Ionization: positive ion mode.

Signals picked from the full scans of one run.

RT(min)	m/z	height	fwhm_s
11.23	171.995	1.4e1	5
11.23	157.030	8.1e0	5
11.23	101.009	7.9e0	6
11.24	182.984	4.5e1	6
11.24	102.027	1.2e1	6
11.24	130.014	1.1e1	6
11.25	113.018	2.7e1	5
11.25	130.970	5.3e1	10
11.26	101.502	4.3e0	7
11.29	110.526	9.5e0	8
11.30	113.968	3.2e1	8
11.31	101.069	2.0e1	5
11.33	100.512	4.2e1	36
11.33	155.011	1.4e1	7
11.33	522.350	1.3e1	7
11.33	109.524	6.1e0	5
11.34	102.037	1.4e1	3
11.35	242.881	6.8e0	4
11.35	112.120	4.1e0	3
11.37	111.522	4.6e1	3
11.37	172.973	1.7e1	4
11.38	112.524	2.9e1	2
11.39	169.977	1.1e1	5
11.40	119.062	4.1e0	5
11.40	497.288	3.0e0	5
11.41	141.966	6.7e1	4
11.42	128.949	1.5e1	5
11.42	140.995	2.5e1	4
11.42	115.968	1.2e1	3
11.42	542.344	6.1e0	3
11.45	201.977	3.0e0	3
11.46	109.021	7.1e0	5
11.47	101.075	2.2e1	5
11.47	139.029	1.5e1	7
11.47	236.927	8.0e0	4
11.47	110.022	7.7e1	24
11.47	537.312	4.3e1	5
11.48	130.971	4.7e1	9
11.48	100.508	2.4e1	5
11.48	130.013	9.6e0	4
11.50	101.512	1.4e1	5
11.50	112.964	8.1e0	5
11.51	172.983	1.8e1	4
11.51	313.913	7.1e0	10
11.52	114.012	7.1e0	9
11.53	115.974	1.1e1	4
11.53	521.352	3.1e1	5
11.54	111.524	4.5e1	8
11.56	113.966	3.8e1	7
11.57	114.975	4.6e0	5
11.58	182.986	4.7e1	6
11.58	270.883	7.2e0	3
11.59	187.958	6.3e0	4
11.60	114.017	8.1e0	4
11.60	568.202	4.1e0	4
11.61	143.963	3.2e1	3
11.62	140.999	2.5e1	6
11.62	158.015	2.3e1	6
11.62	154.999	1.9e1	5
11.62	144.991	1.2e1	5
11.62	569.227	6.1e0	6
11.63	113.020	3.3e1	14
11.65	184.988	9.3e1	6
11.65	117.964	8.2e0	5
11.66	125.961	7.8e0	5
11.67	159.968	1.6e1	4
11.67	129.043	1.1e1	5
11.68	187.967	9.1e0	4
11.68	102.043	7.2e0	3
11.69	139.989	2.3e1	4
11.69	109.521	4.1e0	5
11.70	538.326	7.1e0	4
11.70	413.254	4.1e0	6
11.71	100.012	1.1e1	4
11.72	223.996	4.1e1	4
11.72	128.953	1.7e1	5
11.73	306.914	7.8e0	3
11.75	149.976	1.4e1	5
11.76	112.518	2.5e1	3
11.76	149.944	1.4e1	6
11.78	101.512	1.1e1	4
11.79	138.987	4.1e0	4
11.80	274.869	8.1e0	3
11.80	111.524	5.3e1	6
11.80	113.966	3.1e1	9
11.80	115.971	1.3e1	4
11.80	169.987	1.1e1	4
11.80	170.978	5.1e0	3
11.81	185.998	1.0e1	6
11.81	287.906	6.1e0	5
11.82	143.963	3.4e1	4
11.83	112.522	3.3e1	11
11.83	130.008	9.1e0	4
11.84	165.986	2.8e1	4
11.85	186.971	8.6e1	4
11.85	269.223	1.4e1	3
11.85	282.894	7.5e0	4
11.85	113.008	1.4e1	4
11.85	137.967	8.0e0	7
11.86	100.513	4.0e1	14
11.86	113.982	1.7e1	4
11.87	182.971	7.3e1	8
11.87	142.988	1.5e1	4
11.87	145.001	1.0e1	3
11.89	113.018	3.2e1	16
11.89	102.510	1.2e1	7
11.90	141.004	3.1e1	3
11.90	128.952	1.9e1	5
11.91	115.975	1.4e1	5
11.91	322.290	1.0e1	5
11.91	467.363	6.9e0	4
11.92	141.965	7.0e1	10
11.93	223.997	5.3e1	6
11.93	358.259	2.2e1	4
11.94	371.279	2.8e1	4
11.94	101.074	2.4e1	6
11.94	125.957	6.8e0	6
11.95	179.000	1.4e1	3
11.96	101.018	1.2e1	3
11.96	114.019	1.1e1	10
11.97	154.976	4.4e1	4
11.97	151.956	1.2e1	4
12.00	503.360	1.3e1	5
12.01	186.975	9.3e1	7
12.01	625.379	5.1e0	5
12.02	258.875	1.2e1	4
12.02	101.012	6.7e0	6
12.02	143.964	5.0e1	7
12.02	149.988	1.6e1	3
12.03	142.986	2.1e1	4
12.04	141.965	7.2e1	7
12.04	130.974	2.9e1	4
12.04	144.982	2.1e1	7
12.06	154.975	4.7e1	6
12.08	445.327	7.6e1	6
12.08	313.243	6.2e1	6
12.08	460.347	1.2e1	3
12.09	158.006	1.8e1	5
12.10	196.001	2.1e1	3
12.13	143.958	3.9e1	6
12.13	440.373	2.0e1	5
12.13	190.989	8.5e0	4
12.13	128.956	1.8e1	4
12.13	449.303	9.0e0	3
12.14	313.250	6.9e1	4
12.14	100.512	4.5e1	9
12.14	115.968	9.3e0	2
12.15	139.025	1.9e1	3
12.15	534.388	7.1e0	5
12.16	126.973	1.2e1	6
12.17	112.525	2.7e1	3
12.17	140.956	2.1e1	6
12.18	153.959	2.4e1	5
12.18	154.978	4.9e1	5
12.18	327.260	3.8e1	5
12.18	139.989	3.1e1	4
12.18	125.973	2.4e1	3
12.19	130.968	3.0e1	7
12.20	141.963	6.8e1	7
12.21	256.906	1.3e1	5
12.21	349.305	1.1e1	7
12.23	158.966	1.1e2	20
12.24	313.907	1.4e1	5
12.26	241.890	3.1e1	8
12.26	497.395	1.9e1	8
12.28	128.953	2.4e1	4
12.28	158.013	1.5e1	6
12.29	110.021	7.3e1	31
12.29	165.990	3.3e1	6
12.29	111.525	5.6e1	4
12.29	130.967	2.5e1	6
12.30	113.960	1.9e1	9
12.30	224.993	1.7e1	6
12.31	182.972	8.9e1	3
12.31	186.001	2.0e1	9
12.31	188.975	1.4e1	8
12.32	190.985	7.1e0	5
12.34	139.983	2.0e1	4
12.34	108.024	9.1e0	4
12.35	497.349	2.8e1	2
12.35	101.074	3.2e1	10
12.36	141.961	6.3e1	4
12.36	112.521	3.9e1	11
12.36	114.017	1.2e1	2
12.36	349.313	7.1e0	4
12.36	147.050	7.1e0	4
12.37	125.965	1.6e1	4
12.37	102.514	1.0e1	6
12.38	149.993	1.7e1	7
12.38	128.955	1.4e1	5
12.39	154.974	5.7e1	11
12.40	143.963	5.5e1	4
12.40	130.974	2.5e1	5
12.40	142.998	1.6e1	5
12.40	115.963	1.4e1	4
12.40	101.508	1.2e1	6
12.40	141.970	8.7e1	5
12.40	113.968	2.9e1	6
12.40	178.986	1.3e1	3
12.41	183.961	1.1e1	3
12.42	110.020	6.4e1	5
12.42	124.959	1.0e1	6
12.44	149.019	1.1e1	3
12.44	313.246	9.1e0	3
12.45	130.017	1.0e1	3
12.46	142.995	2.2e1	6
12.46	371.290	1.6e1	4
12.46	109.021	6.5e0	4
12.49	258.898	1.1e1	5
12.49	129.053	7.1e0	8
12.50	108.022	1.2e1	5
12.51	130.977	2.0e1	2
12.52	141.965	8.2e1	6
12.52	340.366	1.5e1	5
12.52	149.953	1.5e1	6
12.53	185.994	1.0e1	4
12.55	100.012	1.8e1	4
12.55	101.011	7.1e0	7
12.56	282.905	1.3e1	4
12.57	119.020	6.4e0	5
12.57	142.978	1.5e1	4
12.59	139.994	4.3e1	4
12.60	110.019	6.4e1	7
12.60	195.998	3.9e1	10
12.61	340.357	1.7e1	5
12.62	141.954	4.5e1	4
12.62	108.024	1.2e1	11
12.62	102.032	1.1e1	3
12.62	155.956	6.7e0	6
12.62	129.044	1.1e1	4
12.62	180.978	8.1e0	5
12.65	140.996	3.4e1	6
12.65	150.004	1.1e1	4
12.66	143.962	5.0e1	5
12.66	110.518	8.9e0	4
12.68	101.074	2.6e1	8
12.68	473.352	4.3e1	5
12.68	113.016	3.6e1	5
12.68	130.970	2.3e1	7
12.68	115.969	1.7e1	14
12.68	101.512	1.1e1	5
12.69	154.975	6.8e1	7
12.69	100.011	1.7e1	7
12.71	108.021	1.6e1	5
12.72	113.967	2.1e1	3
12.73	141.966	8.5e1	20
12.73	112.518	3.5e1	9
12.73	153.972	2.3e1	6
12.73	145.957	2.1e1	9
12.73	102.507	8.1e0	4
12.73	158.968	7.8e1	4
12.74	186.974	8.5e1	6
12.75	224.996	2.5e1	4
12.75	126.975	2.1e1	8
12.78	241.895	3.6e1	4
12.78	101.070	3.4e1	8
12.78	100.014	1.3e1	4
12.79	154.972	6.0e1	4
12.80	223.995	9.6e1	8
12.80	126.968	1.7e1	3
12.80	145.977	1.0e1	4
12.81	128.966	1.8e1	4
12.81	102.037	1.1e1	7
12.82	241.901	2.7e1	4
12.83	112.523	4.6e1	10
12.83	130.975	1.9e1	6
12.84	158.966	7.6e1	5
12.84	111.525	6.8e1	24
12.84	124.973	1.0e1	6
12.86	149.955	1.4e1	4
12.87	172.993	8.9e0	4
12.87	128.947	8.1e0	6
12.88	110.523	9.1e0	4
12.89	139.993	5.5e1	24
12.90	223.992	9.7e1	5
12.90	183.969	1.5e1	6
12.92	385.298	4.0e1	4
12.92	139.020	1.1e1	7
12.93	154.974	6.3e1	3
12.93	143.970	4.5e1	5
12.94	101.073	3.0e1	7
12.95	141.000	3.6e1	11
12.98	100.013	2.4e1	10
12.98	138.975	1.0e1	8
13.00	130.975	1.8e1	13
13.01	111.521	6.3e1	5
13.01	151.981	9.1e0	8
13.02	126.971	2.0e1	7
13.02	187.982	1.4e1	5
13.03	112.520	4.0e1	6
13.03	143.010	1.4e1	4
13.03	111.785	5.1e0	4
13.04	128.961	1.2e1	5
13.04	137.959	1.2e1	4
13.05	141.968	9.1e1	5
13.05	101.041	7.8e0	4
13.06	113.967	2.2e1	8
13.07	100.507	4.8e1	6
13.07	385.276	2.0e1	3
13.07	532.436	1.8e1	3
13.08	137.979	1.5e1	5
13.08	155.967	1.1e1	3
13.09	114.028	1.6e1	2
13.10	100.018	1.3e1	5
13.11	195.999	3.9e1	4
13.11	896.472	9.5e0	5
13.12	154.970	6.9e1	4
13.12	139.990	4.7e1	5
13.12	410.380	5.1e0	4
13.12	143.962	6.0e1	6
13.12	126.977	1.6e1	7
13.13	113.018	3.9e1	11
13.13	101.086	1.6e1	6
13.13	222.011	8.1e0	4
13.13	272.885	7.1e0	5
13.14	100.512	6.5e1	58
13.14	711.509	1.4e1	5
13.14	192.999	6.9e0	4
13.15	183.963	1.9e1	6
13.16	186.983	8.1e1	3
13.16	113.969	2.1e1	5
13.16	108.026	1.6e1	8
13.16	115.967	1.1e1	4
13.17	158.968	6.6e1	6
13.17	129.054	7.1e0	4
13.19	101.073	4.1e1	9
13.19	110.516	1.1e1	3
13.21	186.979	8.6e1	4
13.21	143.965	6.2e1	9
13.21	139.994	5.0e1	3
13.22	145.944	1.8e1	3
13.22	102.510	8.1e0	5
13.23	487.374	2.2e1	6
13.23	158.001	1.1e1	5
13.25	143.005	1.6e1	3
13.25	138.978	8.1e0	5
13.26	111.524	8.8e1	39
13.26	110.021	7.6e1	59
13.26	139.990	5.1e1	5
13.28	141.961	5.4e1	5
13.28	113.033	2.0e1	4
13.28	137.971	1.8e1	2
13.29	112.521	4.8e1	12
13.29	102.032	1.3e1	5
13.29	146.990	7.5e0	5
13.30	158.970	5.6e1	4
13.30	111.691	7.1e0	5
13.31	141.004	3.6e1	3
13.32	154.974	5.3e1	6
13.32	145.958	3.6e1	5
13.32	114.013	8.0e0	4
13.33	165.984	2.4e1	4
13.33	125.965	2.1e1	8
13.33	531.369	1.7e1	7
13.34	140.960	2.6e1	6
13.35	100.014	2.8e1	8
13.37	111.520	6.4e1	3
13.38	314.907	7.8e0	3
13.38	110.515	6.8e0	3
13.39	562.557	8.1e0	5
13.40	139.991	5.9e1	6
13.40	143.963	5.5e1	4
13.43	113.020	4.7e1	14
13.44	112.520	4.9e1	5
13.44	574.523	7.1e0	4
13.44	186.982	9.4e1	5
13.44	243.881	3.1e1	4
13.46	108.958	5.2e0	6
13.47	142.991	2.5e1	7
13.47	449.393	1.0e1	6
13.47	186.011	9.1e0	3
13.49	137.966	1.5e1	6
13.50	154.973	6.7e1	10
13.50	139.994	5.6e1	12
13.50	145.959	3.0e1	3
13.50	108.029	1.1e1	4
13.50	101.010	8.1e0	6
13.51	143.961	5.6e1	5
13.51	158.964	4.5e1	7
13.51	112.523	4.3e1	2
13.51	151.983	1.1e1	4
13.52	100.510	6.4e1	10
13.52	141.001	5.1e1	6
13.53	620.624	1.0e1	6
13.53	190.980	7.1e0	8
13.55	141.991	3.0e1	5
13.55	113.965	2.1e1	3
13.55	100.013	1.9e1	8
13.55	498.524	7.5e0	2
13.55	183.964	2.3e1	5
13.55	185.991	2.0e1	4
13.55	487.370	1.3e1	5
13.58	514.474	6.2e0	3
13.61	449.388	1.1e1	5
13.61	302.897	9.1e0	4
13.61	154.970	5.6e1	3
13.61	140.998	4.6e1	4
13.62	399.299	1.8e1	3
13.62	108.960	7.1e0	3
13.63	431.256	4.1e0	5
